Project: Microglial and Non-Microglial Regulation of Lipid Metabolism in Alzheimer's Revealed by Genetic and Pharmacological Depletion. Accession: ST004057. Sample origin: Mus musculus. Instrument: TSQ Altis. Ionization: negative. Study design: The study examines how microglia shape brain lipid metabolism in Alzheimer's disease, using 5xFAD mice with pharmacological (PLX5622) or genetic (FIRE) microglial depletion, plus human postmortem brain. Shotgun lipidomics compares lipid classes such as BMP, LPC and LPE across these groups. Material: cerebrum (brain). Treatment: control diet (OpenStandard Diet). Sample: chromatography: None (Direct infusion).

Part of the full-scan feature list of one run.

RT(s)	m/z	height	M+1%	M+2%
9	982.2	5.1e4	-	-
9	804.5	5.1e4	-	-
9	631.7	4.1e4	-	-
9	901.0	3.8e4	-	-
9	958.4	3.6e4	-	-
9	875.1	3.4e4	-	-
9	996.7	3.1e4	-	-
10	662.2	6.0e4	-	-
10	629.3	5.5e4	-	-
10	923.0	5.4e4	-	-
10	934.9	4.4e4	77	-
10	977.2	3.8e4	-	-
10	697.6	6.5e4	-	-
10	857.6	6.5e4	-	-
10	771.5	6.3e4	-	-
10	993.0	5.6e4	-	-
10	995.4	5.6e4	-	-
10	670.8	5.2e4	-	-
10	985.5	4.8e4	-	-
10	711.9	4.6e4	-	-
11	844.7	8.7e4	-	-
11	658.8	8.2e4	-	-
11	825.9	7.2e4	-	-
11	704.7	6.8e4	-	-
11	853.1	6.3e4	-	-
11	762.8	6.2e4	-	-
11	690.5	6.1e4	-	-
11	968.1	4.9e4	-	-
11	758.8	4.8e4	-	-
11	987.1	4.7e4	-	-
11	914.4	4.7e4	-	-
11	961.1	4.6e4	-	-
11	906.5	4.6e4	-	-
11	984.7	3.7e4	-	-
12	790.2	7.6e4	-	-
12	825.4	7.4e4	-	-
12	816.0	7.3e4	-	-
12	847.1	7.3e4	-	-
12	610.7	7.1e4	-	-
12	808.7	6.9e4	-	-
12	801.6	6.6e4	-	-
12	807.7	6.6e4	-	-
12	609.7	6.6e4	-	-
12	849.1	6.5e4	-	-
12	741.0	5.6e4	-	-
12	733.1	5.5e4	-	-
12	928.6	5.3e4	-	-
12	965.9	5.2e4	-	-
12	767.0	4.8e4	-	-
12	929.1	4.3e4	-	-
13	719.8	9.0e4	-	-
13	849.7	7.8e4	-	-
13	832.2	7.2e4	-	-
13	615.6	7.2e4	-	-
13	693.9	7.1e4	-	-
13	818.7	6.6e4	-	-
13	812.5	6.4e4	-	-
13	648.2	6.3e4	-	-
13	660.0	6.2e4	-	-
13	646.0	6.2e4	-	-
13	667.8	6.2e4	-	-
13	828.6	6.0e4	-	-
13	682.3	6.0e4	-	-
13	953.4	5.9e4	69	-
13	922.4	5.9e4	-	-
13	683.3	5.8e4	-	-
13	963.1	5.6e4	-	-
13	866.5	5.6e4	-	-
13	695.6	5.6e4	-	-
13	948.6	5.6e4	-	-
13	785.0	5.6e4	-	-
13	737.2	5.2e4	-	-
13	990.1	4.8e4	-	-
13	971.7	4.7e4	-	-
13	613.8	4.6e4	-	-
13	966.4	4.5e4	-	-
13	940.8	3.8e4	-	-
14	858.5	8.3e4	-	-
14	740.6	8.3e4	-	-
14	705.2	8.3e4	-	-
14	684.8	8.2e4	-	-
14	656.2	7.3e4	-	-
14	920.7	7.3e4	-	-
14	804.2	7.1e4	74	-
14	786.0	6.3e4	-	-
14	758.5	6.2e4	-	-
14	657.9	6.0e4	-	-
14	829.9	5.8e4	-	-
14	873.0	5.7e4	-	-
14	763.8	5.7e4	-	-
14	676.0	5.6e4	-	-
14	605.5	5.0e4	-	-
14	969.2	4.2e4	-	-
14	671.3	4.0e4	-	-
14	984.1	3.8e4	-	-
14	999.5	3.3e4	-	-
14	769.0	7.6e4	-	-
14	712.5	7.4e4	-	-
14	766.0	7.0e4	-	-
14	609.0	6.7e4	-	-
14	644.5	6.1e4	-	-
14	703.4	5.8e4	-	-
14	916.4	5.6e4	-	-
14	943.7	5.3e4	-	-
14	919.3	5.1e4	-	-
14	969.6	4.8e4	-	-
14	881.9	4.3e4	-	-
14	897.9	4.2e4	-	-
14	670.5	4.2e4	-	-
15	653.6	7.1e4	-	-
15	687.9	6.9e4	-	-
15	978.5	6.8e4	-	-
15	880.6	6.4e4	-	-
15	868.6	6.2e4	-	-
15	647.4	6.1e4	-	-
15	983.3	5.3e4	72	-
15	614.4	5.1e4	-	-
15	902.3	5.0e4	-	-
15	888.0	4.9e4	-	-
15	988.6	4.4e4	-	-
15	944.2	4.3e4	-	-
15	908.0	4.0e4	-	-
16	621.8	8.1e4	-	-
16	800.6	8.1e4	-	-
16	723.7	7.7e4	-	-
16	638.9	7.6e4	-	-
16	673.7	7.3e4	-	-
16	692.8	6.8e4	-	-
16	822.2	6.7e4	-	-
16	736.8	6.5e4	-	-
16	802.9	6.3e4	-	-
16	859.5	6.3e4	-	-
16	698.8	6.1e4	-	-
16	652.5	5.5e4	-	-
16	842.3	5.4e4	-	-
16	819.1	5.3e4	-	-
16	757.8	4.9e4	-	-
16	959.3	4.6e4	-	-
16	998.4	4.6e4	-	-
16	930.7	4.5e4	-	-
16	911.3	3.9e4	-	-
16	994.2	3.7e4	-	-
17	743.0	7.1e4	-	-
17	823.4	7.0e4	-	-
17	716.1	6.8e4	-	-
17	714.5	6.8e4	-	-
17	820.9	6.5e4	-	-
17	785.5	6.2e4	-	-
17	858.8	6.1e4	-	-
17	663.2	5.8e4	-	-
17	695.3	5.8e4	-	-
17	977.1	4.8e4	-	-
17	939.2	4.8e4	72	-
17	941.6	4.7e4	-	-
17	911.7	4.6e4	-	-
17	951.9	4.6e4	-	-
17	982.6	4.3e4	-	-
17	913.9	3.7e4	-	-
18	720.8	9.0e4	-	-
18	674.5	6.5e4	-	-
18	643.9	6.4e4	-	-
18	866.0	6.3e4	-	-
18	683.5	6.2e4	-	-
18	923.6	5.6e4	-	-
18	651.6	5.2e4	-	-
18	843.2	5.0e4	-	-
18	712.0	4.9e4	-	-
18	928.2	4.6e4	-	-
18	989.6	4.4e4	-	-
18	935.4	4.0e4	-	-
18	620.5	3.7e4	-	-
18	761.5	7.7e4	-	-
18	650.6	7.6e4	-	-
18	765.0	7.5e4	-	-
18	860.1	7.0e4	-	-
18	826.5	6.6e4	-	-
18	622.7	6.5e4	-	-
18	875.5	6.4e4	-	-
18	828.0	5.8e4	-	-
18	789.0	5.6e4	-	-
18	671.0	5.4e4	-	-
18	917.4	5.2e4	-	-
18	894.3	5.2e4	-	-
18	993.7	4.9e4	-	-
18	654.0	4.9e4	-	-
18	902.7	4.9e4	-	-
18	992.1	4.5e4	-	-
19	610.8	8.4e4	-	-
19	981.6	8.3e4	-	-
19	735.9	7.7e4	-	-
19	726.1	7.5e4	-	-
19	891.6	7.3e4	-	-
19	698.6	7.1e4	-	-
19	649.5	7.0e4	-	-
19	869.5	6.9e4	-	-
19	699.3	6.8e4	-	-
19	690.9	6.7e4	-	-
19	892.5	6.7e4	-	-
19	782.8	6.4e4	-	-
19	830.4	5.5e4	-	-
19	875.0	5.4e4	-	-
19	926.6	5.4e4	-	-
19	814.9	5.3e4	-	-
19	879.1	5.1e4	-	-
19	943.2	5.0e4	-	-
19	945.7	4.5e4	-	-
19	973.8	4.3e4	-	-
19	934.9	4.3e4	-	-
19	782.0	3.9e4	-	-
19	975.5	3.9e4	-	-
19	925.4	3.8e4	-	-
20	790.1	9.4e4	-	-
20	770.8	7.2e4	-	-
20	704.0	7.0e4	-	-
20	613.6	7.0e4	-	-
20	629.7	6.8e4	-	-
20	803.2	6.8e4	-	-
20	677.5	6.7e4	-	-
20	606.8	6.4e4	-	-
20	855.7	6.3e4	-	-
20	623.7	6.2e4	-	-
20	816.9	5.8e4	-	-
20	919.8	5.3e4	-	-
20	894.7	4.8e4	-	-
20	951.0	4.8e4	-	-
20	966.3	4.8e4	-	-
20	801.2	4.4e4	-	-
21	884.9	8.0e4	-	-
21	676.4	7.4e4	-	-
21	730.5	7.4e4	-	-
21	603.6	7.0e4	-	-
21	844.2	7.0e4	-	-
21	661.5	6.7e4	-	-
21	865.3	6.2e4	-	-
21	670.6	6.2e4	-	-
21	659.4	5.9e4	-	-
21	771.9	5.7e4	-	-
21	889.9	5.7e4	-	-
21	929.4	5.3e4	-	-
21	829.4	5.3e4	-	-
21	896.7	4.9e4	-	-
21	912.2	4.4e4	-	-
21	933.3	4.3e4	-	-
21	932.2	3.4e4	-	-
22	760.1	1.2e5	-	-
22	759.5	9.7e4	-	-
22	756.4	8.1e4	-	-
22	713.0	8.0e4	-	-
22	604.1	7.7e4	-	-
22	603.0	7.1e4	-	-
22	682.3	6.8e4	-	-
22	845.0	6.7e4	-	-
22	779.1	5.7e4	-	-
22	605.3	5.5e4	-	-
22	956.9	4.9e4	-	-
22	968.7	4.7e4	-	-
22	984.9	4.3e4	-	-
22	925.8	4.1e4	-	-
22	752.6	8.4e4	-	-
22	824.4	8.3e4	-	-
22	668.9	6.8e4	-	-
22	645.4	6.7e4	-	-
22	648.0	6.5e4	-	-
22	696.5	6.3e4	-	-
22	636.4	6.3e4	-	-
22	630.5	6.3e4	-	-
22	741.9	5.9e4	-	-
22	691.6	5.8e4	-	-
22	813.7	5.5e4	-	-
22	797.9	5.2e4	-	-
22	960.9	4.8e4	-	-
22	956.1	4.6e4	-	-
22	975.9	4.4e4	-	-
22	980.1	3.6e4	-	-
23	844.5	1.4e5	-	-
23	760.7	8.0e4	-	-
23	846.6	7.8e4	-	-
23	739.6	7.2e4	-	-
23	743.2	7.0e4	-	-
23	782.3	6.7e4	-	-
23	649.8	6.6e4	-	-
23	641.5	6.0e4	-	-
23	911.7	6.0e4	85	-
23	803.7	5.8e4	-	-
23	876.0	5.6e4	-	-
23	672.2	5.5e4	-	-
23	921.3	5.4e4	-	-
23	802.1	5.2e4	-	-
23	666.2	5.1e4	-	-
23	997.8	3.4e4	-	-
24	840.2	1.3e5	-	-
24	684.1	1.2e5	-	-
24	818.6	8.9e4	-	-
24	695.0	7.4e4	-	-
24	634.7	6.3e4	-	-
24	721.4	6.3e4	-	-
24	645.9	5.8e4	-	-
24	608.5	5.7e4	-	-
24	723.9	5.2e4	-	-
24	799.2	4.6e4	-	-
24	988.3	3.2e4	-	-
25	776.4	1.2e5	-	-
25	701.5	8.9e4	-	-
25	705.7	7.8e4	-	-
25	651.4	7.4e4	-	-
25	674.9	7.1e4	-	-
25	660.8	6.7e4	-	-
25	739.0	6.6e4	-	-
25	710.7	6.5e4	-	-
25	665.1	6.4e4	-	-
25	781.7	6.2e4	-	-
25	719.5	6.0e4	-	-
25	809.3	5.9e4	-	-
25	677.2	5.5e4	-	-
25	892.9	4.8e4	-	-
25	922.7	4.6e4	-	-
26	659.0	9.1e4	-	-
26	609.3	7.6e4	-	-
26	661.9	7.5e4	-	-
26	637.3	6.9e4	-	-
26	860.5	6.7e4	-	-
26	654.4	6.2e4	-	-
26	843.7	5.3e4	-	-
26	899.8	5.2e4	-	-
26	924.4	5.2e4	-	-
26	960.2	4.6e4	-	-
26	947.4	3.6e4	-	-
26	998.1	3.3e4	-	-
26	977.7	2.7e4	-	-
26	685.3	8.3e4	-	-
26	725.4	8.1e4	-	-
26	631.9	7.6e4	-	-
26	711.4	7.5e4	-	-
26	738.2	7.5e4	-	-
26	930.3	6.0e4	-	-
26	907.4	5.2e4	-	-
26	951.8	4.7e4	-	-
26	896.4	3.6e4	-	-
27	709.8	1.1e5	-	-
27	723.3	9.2e4	-	-
27	805.7	6.4e4	-	-
27	733.7	5.9e4	-	-
27	863.8	5.5e4	-	-
27	698.8	5.5e4	-	-
27	906.7	5.3e4	-	-
27	964.6	5.1e4	95	-
27	912.5	4.3e4	-	-
27	913.4	4.2e4	-	-
27	875.5	4.0e4	-	-
28	751.4	1.1e5	-	-
28	754.6	8.7e4	-	-
28	817.2	8.3e4	64	-
28	809.7	8.3e4	-	-
28	845.6	8.2e4	-	-
28	857.5	7.9e4	-	-
28	697.1	7.8e4	69	-
28	617.5	7.5e4	-	-
28	703.0	7.1e4	-	-
28	602.0	7.0e4	-	-
28	636.8	6.8e4	-	-
28	740.2	6.5e4	-	-
28	987.6	5.3e4	88	-
28	958.2	4.8e4	-	-
28	881.2	4.4e4	-	-
29	749.2	1.0e5	-	-
29	619.2	7.8e4	-	-
29	714.0	6.7e4	-	-
29	890.5	6.6e4	-	-
29	638.6	6.5e4	-	-
29	649.1	5.9e4	-	-
29	668.4	5.6e4	-	-
29	691.2	5.0e4	-	-
29	868.0	4.5e4	-	-
29	945.3	4.1e4	-	-
30	718.9	8.4e4	-	-
30	628.7	8.1e4	-	-
30	786.3	7.6e4	-	-
30	735.0	7.1e4	-	-
30	662.9	6.7e4	-	-
30	618.0	6.1e4	-	-
30	861.1	5.6e4	-	-
30	695.5	5.5e4	-	-
30	942.2	5.4e4	-	-
30	986.6	5.3e4	-	-
30	867.6	5.2e4	-	-
30	909.0	5.2e4	-	-
30	897.5	5.0e4	-	-
30	605.6	4.6e4	-	-
30	815.5	4.6e4	-	-
30	907.7	4.4e4	-	-
30	842.3	4.3e4	-	-
30	996.7	1.8e4	-	-
30	789.7	1.2e5	-	-
30	725.8	8.7e4	-	-
30	807.6	8.5e4	-	-
30	667.1	7.0e4	-	-
30	627.2	6.8e4	-	-
30	648.4	6.5e4	-	-
30	741.5	6.1e4	-	-
30	646.4	6.0e4	-	-
